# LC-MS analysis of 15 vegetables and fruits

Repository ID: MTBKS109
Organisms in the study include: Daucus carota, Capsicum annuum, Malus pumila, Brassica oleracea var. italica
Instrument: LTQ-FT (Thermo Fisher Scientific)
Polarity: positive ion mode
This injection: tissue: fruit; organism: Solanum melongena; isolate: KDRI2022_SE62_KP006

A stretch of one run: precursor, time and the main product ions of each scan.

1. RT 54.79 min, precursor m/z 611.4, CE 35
593.4 <1000>, 474.3 <474>, 594.4 <421>, 592.5 <339>, 473.4 <326>, 360.2 <174>, 222.1 <98>, 522.3 <92>, 303.0 <89>, 595.4 <64>, 540.4 <48>, 521.0 <35>, 361.3 <34>, 523.4 <31>

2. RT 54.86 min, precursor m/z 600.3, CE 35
471.2 <1000>, 308.0 <167>, 275.2 <130>, 368.2 <124>, 178.9 <101>, 453.2 <97>, 293.1 <91>, 582.3 <56>

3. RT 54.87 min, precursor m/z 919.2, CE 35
757.1 <1000>, 303.0 <627>, 465.0 <243>

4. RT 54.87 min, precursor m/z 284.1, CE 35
146.9 <1000>

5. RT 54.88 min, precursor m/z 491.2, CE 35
319.2 <1000>, 301.2 <240>, 475.3 <93>, 235.1 <78>, 338.3 <77>, 474.5 <73>, 339.3 <56>, 255.1 <51>, 273.0 <49>, 283.1 <39>, 449.3 <33>, 447.3 <31>

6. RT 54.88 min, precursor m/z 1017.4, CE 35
999.6 <1000>, 972.8 <919>, 820.8 <662>, 980.5 <661>, 707.1 <634>, 735.6 <634>, 614.2 <633>, 967.8 <628>, 973.5 <483>, 807.3 <435>, 951.1 <429>, 913.5 <348>, 689.2 <341>, 467.0 <338>, 469.6 <322>, 948.3 <242>, 981.2 <218>, 854.7 <217>, 955.5 <195>, 957.3 <188>, 905.6 <173>, 644.6 <152>, 705.6 <143>, 613.4 <141>, 529.3 <140>, 940.1 <129>

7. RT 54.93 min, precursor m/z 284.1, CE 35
146.9 <1000>

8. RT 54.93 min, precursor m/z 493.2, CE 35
319.2 <1000>, 301.0 <248>, 283.1 <59>, 475.2 <50>, 235.1 <49>, 255.1 <48>, 176.9 <42>, 273.2 <40>, 339.3 <34>

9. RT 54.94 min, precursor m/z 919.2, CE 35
757.2 <1000>, 303.0 <699>, 465.1 <234>, 756.5 <165>

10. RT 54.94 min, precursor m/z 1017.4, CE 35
999.6 <1000>, 889.8 <643>, 985.7 <516>, 659.2 <352>, 807.4 <313>, 845.3 <298>, 843.4 <289>, 998.7 <264>, 355.3 <211>, 882.2 <206>, 958.6 <180>, 623.3 <175>, 656.6 <164>, 928.6 <159>, 918.4 <148>, 731.4 <148>, 819.3 <148>, 706.3 <133>, 805.6 <124>, 662.3 <87>, 1001.0 <86>, 985.1 <85>, 658.3 <70>

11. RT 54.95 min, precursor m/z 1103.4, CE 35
941.1 <1000>, 487.2 <919>, 649.2 <549>, 469.3 <160>, 1084.8 <92>, 811.1 <74>, 779.1 <73>, 631.2 <66>, 1020.5 <65>, 968.1 <31>

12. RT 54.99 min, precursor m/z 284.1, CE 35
146.9 <1000>

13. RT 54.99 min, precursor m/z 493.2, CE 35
319.2 <1000>, 301.0 <270>, 475.1 <90>, 235.0 <78>, 318.6 <54>, 255.1 <42>, 338.3 <40>, 177.0 <38>, 447.2 <37>, 273.2 <31>

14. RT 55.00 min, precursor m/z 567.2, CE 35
284.2 <1000>, 549.3 <130>, 548.5 <52>, 531.0 <40>, 557.8 <35>, 438.3 <34>, 493.1 <31>

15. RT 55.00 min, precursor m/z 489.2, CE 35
471.2 <1000>, 297.1 <469>, 296.3 <199>, 480.4 <170>, 269.0 <167>, 472.3 <137>, 279.4 <129>, 372.0 <117>, 445.3 <113>, 337.9 <102>, 389.0 <83>, 183.1 <83>, 278.7 <78>, 243.2 <72>, 403.3 <67>, 430.8 <64>, 397.4 <62>, 315.1 <60>, 453.4 <59>, 408.3 <58>, 437.0 <57>, 428.8 <57>, 419.8 <56>, 255.1 <56>, 443.3 <53>, 479.4 <50>, 285.1 <48>, 391.3 <47>, 139.9 <46>, 345.2 <42>, 261.1 <41>, 226.2 <40>, 365.2 <39>, 334.2 <39>, 433.1 <39>, 376.4 <35>

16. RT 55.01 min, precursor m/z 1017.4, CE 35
934.7 <1000>, 985.6 <977>, 929.1 <915>, 998.6 <897>, 999.3 <734>, 715.2 <641>, 855.6 <576>, 811.5 <487>, 870.3 <457>, 981.7 <400>, 725.3 <383>, 657.0 <354>, 297.4 <353>, 467.4 <338>, 873.7 <329>, 660.1 <314>, 694.6 <309>, 824.6 <300>, 973.7 <264>, 432.6 <235>, 633.1 <235>, 779.6 <220>, 685.3 <206>, 655.3 <191>, 879.9 <146>, 843.1 <135>, 980.4 <118>

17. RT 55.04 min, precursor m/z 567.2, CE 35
284.1 <1000>, 548.3 <133>, 549.2 <106>, 557.7 <95>

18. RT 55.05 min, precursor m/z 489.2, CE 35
297.2 <1000>, 471.3 <979>, 480.3 <842>, 443.3 <292>, 315.2 <261>, 470.2 <245>, 269.2 <224>, 255.2 <172>, 432.5 <141>, 213.1 <138>, 327.2 <136>, 403.0 <129>, 267.5 <120>, 446.5 <117>, 205.1 <110>, 473.3 <110>, 279.1 <104>, 258.3 <103>, 253.1 <100>, 342.3 <89>, 201.2 <87>, 251.2 <84>, 293.1 <82>, 387.0 <81>, 334.3 <80>, 271.1 <65>, 229.1 <64>, 404.6 <63>, 415.0 <59>, 416.3 <59>, 444.2 <58>, 290.1 <58>, 424.8 <58>, 375.4 <54>, 317.4 <49>, 329.1 <47>

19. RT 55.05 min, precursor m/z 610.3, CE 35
360.3 <1000>, 595.4 <409>, 594.4 <407>, 222.0 <376>, 473.2 <106>, 474.3 <105>, 475.3 <97>, 374.2 <93>, 391.2 <79>, 361.3 <66>, 593.3 <62>, 303.2 <40>, 373.2 <38>, 596.4 <38>, 431.2 <32>

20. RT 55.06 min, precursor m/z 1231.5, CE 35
1068.1 <1000>, 614.3 <568>, 613.3 <472>, 919.1 <411>, 1069.2 <380>, 775.7 <351>, 776.4 <247>, 612.7 <163>, 757.1 <148>, 615.2 <137>, 777.4 <90>, 596.3 <88>, 774.7 <83>, 595.2 <67>, 465.1 <52>, 1066.3 <39>, 920.1 <39>, 905.3 <33>, 611.3 <32>, 397.1 <31>

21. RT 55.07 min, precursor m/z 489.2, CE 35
299.2 <1000>, 473.0 <876>, 291.3 <224>, 317.2 <215>, 445.0 <175>, 215.1 <166>, 454.7 <154>, 404.5 <136>, 483.2 <136>, 253.0 <129>, 271.2 <114>, 257.1 <109>, 298.1 <89>, 481.8 <85>, 427.3 <75>, 281.1 <74>, 447.5 <73>, 464.0 <71>, 360.4 <70>, 240.3 <68>, 329.1 <67>, 446.6 <62>, 405.2 <60>, 474.1 <59>, 351.3 <57>, 403.4 <55>, 241.4 <55>, 203.5 <53>, 429.2 <53>, 213.0 <50>, 319.1 <50>, 282.9 <50>, 304.9 <49>, 318.3 <48>, 327.9 <47>, 251.1 <45>

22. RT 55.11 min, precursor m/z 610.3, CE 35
473.2 <1000>, 593.4 <590>, 592.4 <568>, 360.4 <132>, 521.3 <115>, 539.3 <97>, 594.4 <69>, 358.3 <68>, 522.3 <52>, 430.3 <40>, 535.4 <40>, 471.3 <35>, 474.3 <34>

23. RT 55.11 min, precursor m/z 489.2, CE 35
471.2 <1000>, 297.0 <373>, 480.3 <226>, 445.3 <120>, 269.2 <119>, 481.0 <113>, 472.4 <106>, 456.4 <74>, 452.4 <73>, 384.7 <71>, 340.2 <70>, 413.0 <69>, 240.0 <62>, 199.0 <60>, 213.2 <60>, 241.5 <60>, 465.8 <55>, 376.4 <55>, 302.3 <54>, 310.5 <49>, 360.5 <44>, 287.1 <42>, 279.1 <41>, 315.3 <40>, 403.0 <38>, 289.0 <38>, 387.0 <38>, 418.1 <37>, 349.2 <34>, 415.2 <33>, 434.4 <33>, 229.1 <32>, 341.2 <32>, 257.1 <31>

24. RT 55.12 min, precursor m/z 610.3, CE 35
360.3 <1000>, 594.3 <407>, 595.4 <354>, 222.1 <220>, 474.2 <119>, 475.3 <103>, 374.2 <101>, 473.3 <70>, 391.3 <59>, 361.2 <41>, 373.2 <30>

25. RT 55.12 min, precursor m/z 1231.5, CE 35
1068.2 <1000>, 614.3 <858>, 613.2 <856>, 776.1 <625>, 919.1 <393>, 775.0 <342>, 1069.1 <298>, 757.0 <272>, 1067.2 <186>, 777.2 <156>, 615.3 <144>, 596.3 <124>, 465.0 <84>, 595.3 <66>, 611.4 <65>, 1213.4 <55>, 577.1 <45>, 578.3 <42>, 597.3 <38>, 568.4 <37>, 398.0 <34>, 1051.1 <33>, 567.3 <32>, 938.3 <32>

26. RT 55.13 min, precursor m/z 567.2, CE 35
284.2 <1000>, 548.3 <332>, 549.2 <331>, 557.6 <159>, 558.5 <93>, 437.3 <90>, 375.1 <90>, 184.0 <90>, 470.9 <78>, 544.8 <48>, 485.8 <47>, 507.4 <39>, 438.3 <37>, 443.2 <36>, 509.2 <35>, 539.5 <34>, 459.2 <32>

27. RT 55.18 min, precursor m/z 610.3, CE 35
473.2 <1000>, 593.3 <528>, 592.4 <504>, 360.2 <120>, 521.3 <103>, 539.3 <74>, 594.4 <70>, 522.2 <52>, 535.3 <46>, 358.3 <46>, 430.3 <41>, 471.4 <32>

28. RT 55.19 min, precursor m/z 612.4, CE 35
360.2 <1000>, 595.4 <413>, 594.4 <378>, 222.1 <343>, 474.2 <164>, 475.3 <119>, 473.2 <104>, 593.4 <94>, 391.4 <83>, 361.3 <73>, 374.3 <63>, 303.2 <45>, 430.5 <37>

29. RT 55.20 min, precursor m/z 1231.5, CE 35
1068.2 <1000>, 614.3 <888>, 613.3 <655>, 776.1 <611>, 1069.3 <410>, 775.1 <394>, 918.9 <282>, 1067.3 <250>, 612.6 <139>, 757.2 <137>, 777.1 <119>, 615.3 <110>, 595.3 <99>, 596.4 <88>, 578.4 <53>, 938.2 <51>, 567.5 <48>, 1212.9 <41>, 1051.2 <39>, 465.0 <36>, 611.3 <36>, 585.4 <34>, 577.5 <31>

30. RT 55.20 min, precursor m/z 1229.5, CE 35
1066.2 <1000>, 612.3 <733>, 613.3 <700>, 611.3 <629>, 1067.2 <539>, 775.2 <345>, 774.2 <344>, 773.1 <224>, 1065.2 <161>, 595.3 <92>, 594.2 <43>, 937.2 <42>, 593.2 <41>, 757.3 <35>
